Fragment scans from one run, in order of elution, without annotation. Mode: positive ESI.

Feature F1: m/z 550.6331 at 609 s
ProductMz: 550.633; 265.994; 150.124; 481.258; 392.829; 214.017; 158.961; 293.122; 346.283; 492.548; 512.186; 481.401; 548.354; 483.346; 485.251; 208.949; 540.802; 548.629; 310.915; 203.039; 396.367; 485.295
RelativeIntensity: 100; 30; 23; 21; 21; 20; 19; 19; 19; 18; 18; 17; 17; 17; 17; 16; 16; 16; 15; 15; 14; 14

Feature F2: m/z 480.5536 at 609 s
ProductMz: 480.553; 242.289; 370.889; 343.120; 368.918; 352.963; 123.082; 151.973; 230.925; 411.340; 478.484; 270.319; 478.536; 228.268; 419.302; 253.150; 359.061; 478.339; 344.836; 271.108
RelativeIntensity: 100; 12; 11; 11; 11; 10; 10; 10; 9; 8; 8; 8; 8; 8; 8; 7; 7; 7; 6; 4

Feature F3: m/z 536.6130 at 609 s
ProductMz: 536.615; 197.975; 298.923; 402.193; 181.959; 221.971; 265.958; 158.965; 226.947; 293.150; 233.113; 128.957; 534.283; 129.990; 200.954; 379.144; 528.795; 533.533; 506.312; 121.101; 282.317; 282.287
RelativeIntensity: 100; 27; 19; 15; 15; 15; 15; 14; 14; 14; 13; 13; 13; 13; 12; 12; 12; 12; 12; 11; 11; 11

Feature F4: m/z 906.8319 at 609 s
ProductMz: 430.915; 226.955; 362.926; 770.526; 774.541; 772.540; 184.073; 283.026; 768.596; 232.066; 707.976; 540.895; 648.424; 771.515; 294.938; 600.783; 799.261; 304.996; 777.014; 347.299; 547.860; 633.495
RelativeIntensity: 100; 59; 56; 45; 36; 31; 27; 27; 25; 25; 25; 24; 23; 23; 23; 23; 22; 21; 21; 21; 21; 21

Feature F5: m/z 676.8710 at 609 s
ProductMz: 200.952; 226.955; 336.929; 265.966; 294.952; 202.953; 135.016; 404.921; 472.893; 129.984; 231.067; 605.440; 270.987; 301.146; 184.078; 438.299; 271.980; 339.037; 314.283; 362.925; 268.939; 276.932
RelativeIntensity: 100; 37; 32; 28; 23; 19; 19; 18; 18; 17; 17; 17; 16; 16; 16; 16; 15; 15; 15; 14; 14; 14

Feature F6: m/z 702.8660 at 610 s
ProductMz: 339.291; 226.954; 184.074; 364.266; 337.277; 362.929; 340.293; 294.939; 338.280; 561.533; 279.264; 341.298; 95.083; 266.281; 158.967; 520.512; 467.348; 175.151; 247.248; 365.269; 265.251; 284.290
RelativeIntensity: 100; 89; 52; 39; 27; 23; 21; 18; 17; 16; 15; 14; 13; 11; 11; 9; 8; 8; 8; 8; 8; 7

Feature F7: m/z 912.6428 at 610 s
ProductMz: 912.644; 226.954; 283.020; 749.262; 500.961; 430.910; 848.549; 772.538; 200.954; 316.230; 683.774; 878.633; 578.850; 614.790; 844.334; 747.362; 781.753; 505.198; 158.966; 294.945; 501.920; 803.826
RelativeIntensity: 100; 90; 71; 50; 47; 45; 43; 41; 40; 40; 39; 39; 38; 38; 38; 37; 36; 35; 34; 34; 34; 34

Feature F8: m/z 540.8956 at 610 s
ProductMz: 200.954; 158.965; 135.004; 136.010; 266.995; 129.989; 175.136; 202.863; 336.932; 538.627; 420.856; 254.294; 539.369; 260.890; 226.950; 197.969; 147.986; 268.975; 537.612; 309.181; 364.922; 163.072
RelativeIntensity: 100; 31; 22; 17; 17; 16; 16; 15; 14; 14; 14; 13; 13; 13; 12; 12; 12; 11; 11; 11; 11; 11

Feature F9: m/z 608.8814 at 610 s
ProductMz: 200.953; 226.954; 270.980; 158.962; 268.934; 283.110; 129.997; 391.205; 132.984; 337.934; 572.313; 299.308; 605.411; 401.938; 197.981; 449.237; 468.868; 230.931; 303.073; 282.324; 606.557; 282.287
RelativeIntensity: 100; 21; 21; 19; 14; 12; 12; 12; 12; 12; 11; 11; 11; 10; 10; 10; 10; 10; 10; 10; 9; 9

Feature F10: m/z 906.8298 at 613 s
ProductMz: 430.916; 362.927; 498.907; 226.956; 566.900; 184.079; 634.874; 835.665; 680.858; 105.111; 706.923; 135.003; 634.923; 768.544; 837.596; 770.513; 835.440; 432.934; 760.811; 683.774; 286.998; 566.022
RelativeIntensity: 100; 58; 57; 53; 46; 41; 41; 40; 36; 36; 34; 33; 33; 33; 32; 30; 30; 29; 29; 28; 28; 27

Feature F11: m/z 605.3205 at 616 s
ProductMz: 200.954; 279.115; 226.954; 129.989; 271.209; 158.965; 215.151; 297.123; 223.045; 141.067; 197.977; 547.320; 135.053; 284.293; 341.147; 336.929; 211.051; 305.042; 362.865; 281.126; 603.517; 400.152
RelativeIntensity: 100; 65; 40; 30; 28; 25; 20; 18; 16; 16; 16; 16; 15; 15; 15; 15; 14; 14; 14; 14; 14; 13

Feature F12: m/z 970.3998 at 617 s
ProductMz: 668.749; 668.247; 667.240; 667.748; 430.920; 687.746; 790.726; 625.844; 689.234; 667.048; 889.765; 703.446; 718.863; 669.244; 670.254; 922.020; 627.912; 894.300; 676.741; 832.854; 904.632; 678.264
RelativeIntensity: 100; 93; 81; 56; 37; 36; 26; 24; 24; 24; 24; 23; 22; 22; 22; 22; 21; 21; 20; 20; 20; 20

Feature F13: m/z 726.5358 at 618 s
ProductMz: 119.086; 413.329; 682.483; 120.088; 681.477; 724.539; 164.009; 135.079; 133.064; 267.270; 339.294; 547.393; 723.441; 226.950; 337.276; 548.403; 664.483; 136.089; 340.295; 390.279; 442.246; 263.135
RelativeIntensity: 100; 19; 15; 14; 12; 11; 11; 10; 9; 8; 7; 6; 6; 5; 5; 5; 5; 5; 5; 5; 5; 5

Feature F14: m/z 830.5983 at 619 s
ProductMz: 150.129; 151.133; 226.952; 352.898; 362.914; 703.478; 135.104; 361.274; 697.530; 789.149; 827.761; 624.749; 148.114; 265.965; 440.882; 213.144; 463.184; 747.495; 239.979; 595.798; 488.910; 200.951
RelativeIntensity: 100; 20; 11; 7; 5; 5; 5; 4; 4; 4; 4; 4; 4; 4; 4; 3; 3; 3; 3; 3; 3; 3

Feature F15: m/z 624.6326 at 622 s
ProductMz: 624.637; 340.359; 200.954; 311.298; 216.922; 226.946; 341.905; 341.359; 622.575; 135.004; 313.187; 351.958; 564.267; 352.944; 493.577; 358.364; 621.418; 338.971; 298.916; 312.300; 331.186; 158.961
RelativeIntensity: 100; 38; 29; 27; 25; 17; 14; 14; 13; 12; 12; 12; 12; 11; 11; 11; 11; 10; 10; 10; 10; 10

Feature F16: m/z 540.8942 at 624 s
ProductMz: 200.955; 226.954; 129.986; 538.621; 107.969; 537.628; 431.849; 309.191; 90.971; 270.973; 339.125; 538.551; 266.962; 308.915; 391.225; 158.966; 202.985; 492.556; 116.058; 135.002; 254.275; 256.263
RelativeIntensity: 100; 22; 22; 20; 18; 18; 17; 17; 16; 16; 14; 14; 14; 14; 13; 13; 12; 11; 11; 11; 11; 11

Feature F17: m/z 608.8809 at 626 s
ProductMz: 200.954; 226.956; 265.963; 270.979; 362.933; 249.107; 135.004; 337.949; 132.989; 268.936; 383.181; 134.019; 158.967; 282.310; 553.572; 520.589; 273.147; 590.626; 486.945; 239.098; 336.924; 505.878
RelativeIntensity: 100; 26; 25; 19; 16; 15; 15; 15; 15; 14; 14; 14; 14; 14; 13; 13; 13; 13; 12; 12; 12; 12

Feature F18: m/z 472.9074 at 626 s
ProductMz: 200.956; 135.003; 123.044; 153.156; 252.122; 338.271; 397.199; 197.074; 222.906; 90.975; 471.337; 129.990; 308.163; 341.154; 158.966; 261.263; 332.222; 269.077; 470.356; 337.072; 270.970; 323.874
RelativeIntensity: 100; 97; 49; 44; 38; 37; 35; 33; 33; 30; 28; 26; 26; 26; 25; 25; 23; 22; 22; 20; 18; 18

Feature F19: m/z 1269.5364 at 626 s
ProductMz: 646.263; 647.267; 648.261; 907.693; 600.348; 437.184; 200.957; 296.985; 1189.726; 648.550; 987.996; 650.995; 633.384; 446.899; 572.261; 824.547; 878.846; 1082.683; 821.663; 878.692; 647.571; 647.729
RelativeIntensity: 100; 38; 16; 13; 11; 11; 10; 10; 9; 9; 9; 9; 8; 8; 8; 8; 8; 8; 7; 7; 7; 7

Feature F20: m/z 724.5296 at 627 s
ProductMz: 164.010; 681.481; 226.954; 337.275; 724.523; 682.492; 561.536; 664.475; 390.274; 685.438; 123.119; 679.471; 119.085; 200.952; 218.200; 312.043; 265.981; 329.319; 437.875; 120.966; 243.948; 667.511
RelativeIntensity: 100; 62; 57; 55; 46; 46; 30; 26; 26; 25; 23; 22; 20; 19; 18; 18; 18; 18; 18; 17; 17; 17

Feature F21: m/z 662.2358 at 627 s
ProductMz: 135.004; 226.954; 308.904; 471.816; 480.563; 524.301; 305.142; 265.965; 391.186; 366.917; 454.810; 502.861; 321.982; 240.917; 411.357; 626.790; 158.971; 294.955; 353.105; 197.975; 630.303; 256.958
RelativeIntensity: 100; 93; 54; 49; 48; 47; 45; 43; 42; 37; 37; 37; 35; 34; 34; 34; 33; 33; 33; 32; 32; 31

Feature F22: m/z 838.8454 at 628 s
ProductMz: 430.921; 362.929; 226.953; 294.939; 772.520; 184.079; 158.965; 777.542; 683.774; 146.988; 431.914; 293.170; 431.964; 836.638; 768.610; 492.843; 315.307; 670.769; 556.850; 270.980; 437.188; 474.374
RelativeIntensity: 100; 66; 57; 38; 38; 26; 24; 22; 21; 20; 20; 19; 19; 18; 18; 16; 15; 15; 15; 14; 14; 14

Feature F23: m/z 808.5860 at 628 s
ProductMz: 808.577; 749.514; 747.507; 294.939; 207.999; 752.530; 751.534; 749.592; 806.576; 387.296; 627.532; 226.955; 336.927; 266.963; 653.761; 270.980; 625.512; 150.126; 329.171; 146.981; 332.306; 335.061
RelativeIntensity: 100; 73; 45; 38; 37; 31; 29; 29; 27; 25; 25; 24; 24; 21; 19; 19; 19; 19; 19; 18; 18; 18

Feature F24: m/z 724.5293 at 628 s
ProductMz: 724.536; 540.476; 164.010; 722.519; 339.287; 586.539; 337.271; 679.490; 685.435; 561.531; 441.237; 682.476; 146.004; 722.485; 226.957; 589.794; 279.262; 548.853; 412.193; 120.966; 721.592; 202.161
RelativeIntensity: 100; 62; 59; 49; 46; 46; 45; 43; 43; 42; 42; 40; 37; 35; 35; 33; 32; 32; 32; 31; 31; 30

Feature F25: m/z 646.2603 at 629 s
ProductMz: 226.949; 336.944; 579.511; 307.161; 309.990; 439.133; 203.996; 200.948; 439.229; 239.970; 443.921; 578.500; 510.926; 153.052; 205.154; 376.898; 380.859; 644.595; 199.077; 370.889; 135.002; 332.890
RelativeIntensity: 100; 60; 59; 56; 56; 56; 55; 54; 52; 49; 48; 48; 45; 43; 43; 43; 43; 43; 42; 41; 40; 40

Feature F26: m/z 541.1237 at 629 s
ProductMz: 541.125; 200.953; 135.003; 406.294; 330.896; 149.048; 296.187; 163.108; 241.189; 309.139; 227.955; 265.965; 158.963; 197.978; 254.285; 267.118; 339.143; 281.138; 222.891; 226.950; 295.157; 353.209
RelativeIntensity: 100; 90; 22; 18; 18; 16; 16; 14; 14; 14; 14; 14; 13; 12; 12; 12; 12; 12; 11; 11; 11; 10

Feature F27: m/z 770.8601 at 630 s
ProductMz: 362.930; 226.952; 184.073; 158.966; 430.910; 265.961; 294.940; 197.986; 228.957; 103.014; 414.292; 183.091; 510.818; 530.948; 380.944; 420.905; 704.834; 421.882; 703.462; 506.267; 610.893; 647.549
RelativeIntensity: 100; 83; 49; 40; 24; 23; 16; 14; 14; 13; 12; 12; 12; 12; 12; 12; 12; 11; 11; 11; 11; 11

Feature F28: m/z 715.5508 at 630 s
ProductMz: 647.569; 648.562; 649.563; 226.955; 576.472; 511.934; 466.872; 311.049; 378.906; 336.944; 382.831; 647.674; 309.988; 706.780; 337.123; 630.747; 242.921; 348.888; 648.626; 713.473; 240.914; 239.953
RelativeIntensity: 100; 72; 51; 29; 21; 21; 20; 19; 19; 18; 18; 18; 18; 17; 17; 17; 16; 16; 16; 16; 15; 14

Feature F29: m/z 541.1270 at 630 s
ProductMz: 200.953; 541.129; 270.979; 226.952; 476.023; 135.007; 132.986; 273.173; 158.966; 538.626; 192.025; 350.950; 351.226; 136.012; 265.972; 312.873; 150.085; 173.082; 359.023; 520.598; 352.865; 129.989
RelativeIntensity: 100; 94; 30; 26; 24; 23; 23; 22; 20; 20; 19; 18; 17; 16; 16; 16; 16; 16; 16; 16; 15; 15

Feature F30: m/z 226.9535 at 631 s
ProductMz: 166.064; 183.091; 167.065; 182.088; 184.202; 212.128; 210.084; 200.134; 128.143
RelativeIntensity: 100; 54; 41; 40; 38; 37; 35; 27; 15

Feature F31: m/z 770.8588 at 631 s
ProductMz: 226.953; 362.930; 430.917; 294.936; 184.076; 629.553; 447.922; 228.963; 237.163; 420.930; 588.794; 768.613; 414.981; 767.540; 498.297; 498.895; 381.310; 336.922; 337.938; 158.967; 502.883; 768.574
RelativeIntensity: 100; 50; 45; 27; 19; 13; 12; 12; 11; 11; 10; 10; 9; 9; 9; 9; 9; 9; 9; 8; 8; 8

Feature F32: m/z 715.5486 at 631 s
ProductMz: 647.565; 648.565; 226.953; 200.954; 649.564; 398.876; 158.966; 362.925; 593.808; 423.191; 591.777; 90.977; 514.897; 697.572; 476.883; 460.913; 342.947; 430.926; 588.055; 375.965; 576.534; 379.916
RelativeIntensity: 100; 43; 24; 21; 20; 18; 16; 14; 14; 13; 13; 12; 12; 12; 11; 11; 11; 11; 11; 11; 11; 10

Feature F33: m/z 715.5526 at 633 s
ProductMz: 647.569; 648.566; 649.577; 243.944; 650.578; 446.904; 418.874; 265.961; 398.883; 329.229; 471.336; 555.559; 158.964; 514.852; 422.871; 377.128; 378.911; 563.213; 582.887; 200.955; 468.864; 506.868
RelativeIntensity: 100; 44; 24; 17; 13; 13; 12; 12; 11; 11; 10; 10; 10; 10; 10; 10; 10; 10; 10; 9; 9; 9

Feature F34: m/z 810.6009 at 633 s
ProductMz: 150.130; 808.583; 404.912; 184.074; 749.506; 810.599; 362.925; 226.956; 146.981; 151.136; 363.942; 336.930; 120.965; 450.255; 268.969; 623.486; 746.508; 556.869; 748.614; 207.999; 135.109; 401.924
RelativeIntensity: 100; 59; 56; 52; 39; 39; 37; 37; 32; 32; 31; 29; 27; 26; 25; 25; 24; 24; 24; 23; 23; 23

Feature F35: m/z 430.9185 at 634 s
ProductMz: 158.966; 226.953; 90.978; 113.061; 304.197; 295.116; 387.251; 210.095; 164.085; 283.110; 196.064; 249.144; 263.158; 375.140; 254.145; 429.330; 311.292; 164.149; 104.993; 227.961; 341.158; 371.291
RelativeIntensity: 100; 29; 13; 13; 12; 10; 10; 9; 9; 9; 9; 9; 9; 9; 8; 8; 8; 7; 7; 7; 5; 5

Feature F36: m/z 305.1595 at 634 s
ProductMz: 305.159; 212.237; 234.117; 91.056; 213.254; 134.097; 291.153; 213.127; 215.051; 238.160
RelativeIntensity: 100; 85; 54; 45; 42; 37; 32; 26; 10; 4

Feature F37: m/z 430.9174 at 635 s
ProductMz: 158.965; 226.952; 165.091; 131.088; 181.053; 160.969; 159.970; 261.131; 429.408; 395.239; 167.993; 312.293; 164.065; 125.021; 325.215; 166.095; 401.164; 429.315; 385.276; 221.114; 151.074; 387.287
RelativeIntensity: 100; 52; 21; 15; 13; 13; 13; 12; 11; 11; 10; 10; 10; 9; 9; 9; 8; 8; 7; 6; 4; 4

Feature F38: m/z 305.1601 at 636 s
ProductMz: 305.163; 212.240; 258.178; 202.923; 213.240; 103.036; 91.053; 243.149; 261.154; 275.147; 291.194; 68.929
RelativeIntensity: 100; 51; 38; 34; 25; 24; 24; 23; 22; 17; 14; 3

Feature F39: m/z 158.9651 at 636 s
ProductMz: 145.076; 146.085; 130.065; 131.068; 156.083
RelativeIntensity: 100; 74; 35; 25; 20

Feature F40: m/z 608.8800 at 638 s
ProductMz: 200.954; 270.980; 226.955; 135.002; 158.965; 283.264; 268.940; 123.117; 336.951; 202.991; 180.120; 311.287; 382.874; 495.276; 606.422; 165.050; 129.988; 327.350; 372.247; 197.978; 294.948; 436.913
RelativeIntensity: 100; 27; 17; 17; 15; 14; 10; 9; 9; 9; 9; 9; 9; 8; 8; 8; 8; 8; 8; 7; 7; 7

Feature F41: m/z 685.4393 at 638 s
ProductMz: 685.445; 120.089; 211.098; 158.963; 430.947; 189.148; 245.024; 221.120; 226.953; 373.138; 609.310; 366.910; 277.930; 271.997; 479.381; 683.419; 270.978; 587.510; 683.578; 276.936; 369.212; 109.051
RelativeIntensity: 100; 38; 34; 28; 27; 27; 26; 24; 24; 24; 24; 24; 23; 21; 21; 21; 21; 21; 21; 20; 20; 20

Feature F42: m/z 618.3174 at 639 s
ProductMz: 521.226; 523.227; 522.230; 315.058; 333.072; 524.230; 615.463; 317.056; 523.279; 519.505; 197.083; 247.091; 162.945; 616.390; 275.893; 521.143; 285.933; 335.072; 347.146; 230.925; 522.445; 200.954
RelativeIntensity: 100; 57; 40; 34; 18; 12; 11; 10; 8; 8; 8; 8; 7; 7; 7; 7; 6; 6; 6; 6; 6; 6

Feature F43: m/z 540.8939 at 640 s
ProductMz: 200.953; 158.966; 135.001; 226.961; 538.333; 150.127; 539.332; 322.868; 415.371; 254.288; 211.014; 265.971; 237.044; 473.421; 213.112; 270.984; 143.053; 539.392; 217.108; 277.168; 398.875; 197.978
RelativeIntensity: 100; 58; 53; 53; 35; 34; 32; 31; 28; 28; 26; 25; 24; 24; 23; 23; 23; 22; 22; 22; 22; 21

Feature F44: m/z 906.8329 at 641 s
ProductMz: 430.916; 498.904; 362.931; 226.950; 648.572; 566.904; 265.965; 756.754; 229.008; 647.566; 173.053; 129.992; 150.996; 741.367; 363.923; 702.870; 286.910; 504.223; 670.790; 282.979; 468.812; 680.848
RelativeIntensity: 100; 56; 47; 39; 34; 33; 26; 25; 25; 24; 23; 22; 22; 22; 22; 22; 22; 22; 21; 20; 20; 20

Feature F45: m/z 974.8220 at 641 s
ProductMz: 226.953; 498.912; 430.919; 634.895; 647.579; 772.289; 763.861; 566.894; 591.831; 230.003; 357.110; 502.870; 280.998; 311.266; 351.210; 216.924; 265.971; 434.902; 270.978; 567.879; 734.129; 571.456
RelativeIntensity: 100; 64; 56; 41; 33; 32; 30; 27; 27; 25; 25; 25; 24; 23; 23; 23; 23; 22; 21; 21; 21; 21

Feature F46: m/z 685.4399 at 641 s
ProductMz: 685.434; 200.960; 298.915; 366.906; 123.038; 447.910; 135.002; 640.461; 514.861; 280.904; 370.893; 106.951; 258.114; 276.088; 458.843; 255.944; 150.127; 158.961; 259.927; 341.320; 297.236; 311.305
RelativeIntensity: 100; 73; 62; 58; 52; 50; 45; 45; 43; 42; 41; 41; 41; 41; 41; 40; 39; 39; 39; 39; 38; 38

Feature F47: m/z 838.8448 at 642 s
ProductMz: 430.917; 226.953; 362.931; 498.902; 294.947; 835.589; 218.927; 472.893; 329.240; 566.873; 459.248; 320.858; 158.963; 772.493; 777.552; 378.904; 466.548; 502.865; 174.157; 295.951; 578.491; 363.278
RelativeIntensity: 100; 93; 60; 38; 30; 24; 20; 17; 16; 16; 15; 15; 15; 14; 14; 14; 14; 14; 14; 14; 14; 13

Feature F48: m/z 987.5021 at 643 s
ProductMz: 226.954; 362.928; 158.962; 647.562; 363.980; 270.967; 363.005; 159.974; 242.926; 466.230; 294.937; 296.937; 813.128; 517.239; 90.975; 537.909; 714.355; 361.153; 723.550; 840.903; 469.950; 474.942
RelativeIntensity: 100; 21; 20; 15; 13; 12; 12; 11; 11; 11; 10; 10; 10; 9; 9; 9; 9; 9; 9; 9; 9; 9

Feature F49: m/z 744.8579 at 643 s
ProductMz: 336.928; 200.955; 184.076; 226.957; 265.964; 293.924; 271.121; 158.966; 703.476; 291.160; 406.945; 146.000; 471.155; 535.848; 647.588; 242.932; 451.950; 682.542; 603.537; 579.908; 627.602; 201.073
RelativeIntensity: 100; 91; 86; 51; 47; 40; 33; 32; 32; 32; 31; 30; 30; 30; 30; 30; 29; 29; 28; 27; 27; 27

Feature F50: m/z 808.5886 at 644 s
ProductMz: 808.577; 226.954; 150.125; 158.965; 747.503; 751.526; 146.978; 265.962; 604.523; 516.936; 362.284; 608.863; 443.268; 466.875; 173.082; 437.177; 502.874; 440.247; 180.991; 184.075; 626.514; 750.522
RelativeIntensity: 100; 95; 86; 78; 78; 71; 52; 50; 50; 49; 48; 42; 42; 42; 41; 41; 41; 40; 39; 39; 39; 39

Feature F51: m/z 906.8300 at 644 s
ProductMz: 430.918; 362.930; 158.961; 498.906; 226.954; 265.958; 596.847; 200.952; 336.932; 305.156; 242.929; 702.903; 284.911; 286.992; 106.947; 569.878; 836.706; 280.134; 434.927; 647.550; 294.931; 704.464
RelativeIntensity: 100; 54; 25; 24; 23; 18; 16; 16; 16; 15; 15; 14; 14; 14; 13; 13; 13; 13; 13; 13; 13; 13

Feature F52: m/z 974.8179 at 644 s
ProductMz: 430.922; 498.901; 226.949; 634.892; 270.983; 158.978; 566.905; 362.921; 619.324; 648.560; 841.745; 430.857; 669.178; 835.616; 702.881; 472.897; 354.040; 568.966; 730.929; 227.949; 500.899; 834.621
RelativeIntensity: 100; 64; 63; 52; 41; 38; 37; 35; 27; 27; 26; 25; 24; 24; 23; 22; 21; 21; 21; 21; 20; 20

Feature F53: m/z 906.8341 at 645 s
ProductMz: 430.918; 226.953; 294.938; 566.890; 362.929; 216.917; 283.026; 301.064; 281.204; 498.908; 615.175; 511.930; 240.973; 494.585; 676.850; 774.566; 200.953; 209.075; 379.923; 704.855; 770.521; 158.966
RelativeIntensity: 100; 72; 53; 42; 41; 39; 34; 32; 29; 28; 26; 23; 23; 22; 21; 21; 21; 21; 21; 20; 20; 20

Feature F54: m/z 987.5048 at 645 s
ProductMz: 226.952; 647.575; 362.925; 158.963; 648.568; 150.124; 614.815; 583.888; 718.921; 159.036; 514.915; 692.818; 233.117; 605.915; 818.785; 336.929; 559.855; 801.581; 813.225; 227.955; 541.905; 782.588
RelativeIntensity: 100; 32; 28; 28; 24; 22; 18; 16; 15; 12; 12; 12; 11; 11; 11; 11; 11; 11; 10; 10; 10; 10

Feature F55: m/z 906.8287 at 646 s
ProductMz: 430.916; 226.954; 566.895; 362.929; 648.558; 498.907; 429.907; 647.562; 779.662; 683.525; 294.943; 830.690; 218.933; 201.954; 216.924; 602.802; 637.785; 386.183; 788.556; 437.254; 200.962; 775.550
RelativeIntensity: 100; 74; 56; 43; 37; 31; 30; 28; 28; 27; 26; 26; 25; 24; 24; 23; 22; 22; 21; 21; 20; 20

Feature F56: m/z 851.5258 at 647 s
ProductMz: 226.953; 158.965; 184.073; 647.563; 294.940; 624.823; 321.015; 265.963; 430.922; 460.930; 379.904; 447.904; 516.927; 648.550; 189.141; 446.884; 136.003; 336.915; 511.916; 540.807; 200.954; 556.845
RelativeIntensity: 100; 39; 33; 29; 20; 18; 17; 16; 15; 15; 15; 14; 14; 14; 14; 13; 13; 12; 12; 11; 11; 11

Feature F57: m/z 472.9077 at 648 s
ProductMz: 200.951; 158.962; 359.250; 415.366; 471.358; 198.984; 382.293; 135.003; 382.842; 150.127; 129.990; 136.110; 429.280; 369.201; 251.127; 459.290; 336.038; 350.201; 266.962; 209.084; 230.937; 217.105
RelativeIntensity: 100; 85; 46; 45; 44; 39; 38; 38; 38; 36; 30; 29; 29; 28; 27; 27; 26; 24; 24; 19; 19; 16

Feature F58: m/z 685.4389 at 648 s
ProductMz: 685.437; 226.950; 683.534; 288.003; 269.153; 329.225; 490.901; 158.978; 397.949; 683.431; 135.004; 323.187; 366.914; 593.187; 201.960; 162.943; 227.070; 480.824; 524.775; 312.155; 460.814; 412.860
RelativeIntensity: 100; 84; 48; 45; 43; 40; 39; 39; 38; 38; 37; 37; 35; 35; 35; 33; 33; 33; 33; 31; 31; 29

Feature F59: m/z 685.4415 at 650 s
ProductMz: 685.447; 366.905; 158.968; 226.953; 502.874; 227.958; 434.894; 682.375; 347.154; 135.009; 348.921; 547.408; 150.125; 462.889; 327.142; 618.591; 648.581; 599.534; 268.953; 298.921; 529.930; 450.825
RelativeIntensity: 100; 52; 45; 45; 39; 38; 38; 38; 38; 37; 35; 35; 34; 33; 32; 32; 32; 32; 31; 30; 29; 28

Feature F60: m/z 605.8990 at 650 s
ProductMz: 200.953; 226.952; 265.964; 270.980; 267.274; 158.969; 197.967; 390.886; 265.147; 109.105; 433.326; 603.473; 587.119; 223.120; 266.254; 336.926; 573.161; 103.010; 305.956; 590.611; 266.965; 159.041
RelativeIntensity: 100; 46; 32; 21; 19; 19; 19; 19; 19; 18; 17; 17; 16; 15; 15; 14; 14; 14; 14; 14; 14; 14

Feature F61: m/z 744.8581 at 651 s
ProductMz: 265.966; 184.074; 226.951; 336.931; 200.955; 404.923; 270.998; 270.978; 676.586; 716.778; 406.959; 284.300; 703.482; 227.961; 318.201; 472.916; 201.971; 386.175; 431.940; 666.847; 218.918; 362.932
RelativeIntensity: 100; 80; 70; 67; 56; 42; 32; 30; 27; 26; 25; 24; 24; 24; 24; 23; 23; 23; 23; 23; 22; 22

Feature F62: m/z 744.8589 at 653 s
ProductMz: 226.950; 336.925; 200.954; 270.980; 386.895; 404.918; 158.965; 265.965; 675.484; 179.109; 413.175; 362.944; 655.446; 585.529; 711.497; 373.946; 430.917; 742.820; 184.076; 235.132; 406.975; 430.985
RelativeIntensity: 100; 84; 78; 51; 46; 43; 42; 36; 36; 34; 33; 30; 30; 29; 29; 29; 29; 29; 28; 28; 28; 28

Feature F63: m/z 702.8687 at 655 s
ProductMz: 226.952; 362.929; 184.072; 158.964; 227.956; 430.921; 294.939; 339.290; 337.277; 125.006; 265.965; 383.337; 129.990; 336.940; 527.432; 237.114; 563.506; 637.352; 265.251; 295.951; 437.171; 179.103
RelativeIntensity: 100; 22; 18; 15; 10; 10; 7; 7; 7; 6; 6; 6; 6; 6; 6; 5; 5; 5; 5; 5; 5; 5

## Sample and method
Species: Homo sapiens
Acquired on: maXis
Study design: Longitudinal sputum samples from a single cystic fibrosis patient over about four years, covering four pulmonary exacerbation events. The study asks whether lipids and other metabolites track exacerbation, treatment and stable states in this individual.
Method: maXis qTOF, positive mode
Clinical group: cystic fibrosis
Extract: ethyl acetate then methanol
Material: sputum
Dataset: 4y longitudinal
MassIVE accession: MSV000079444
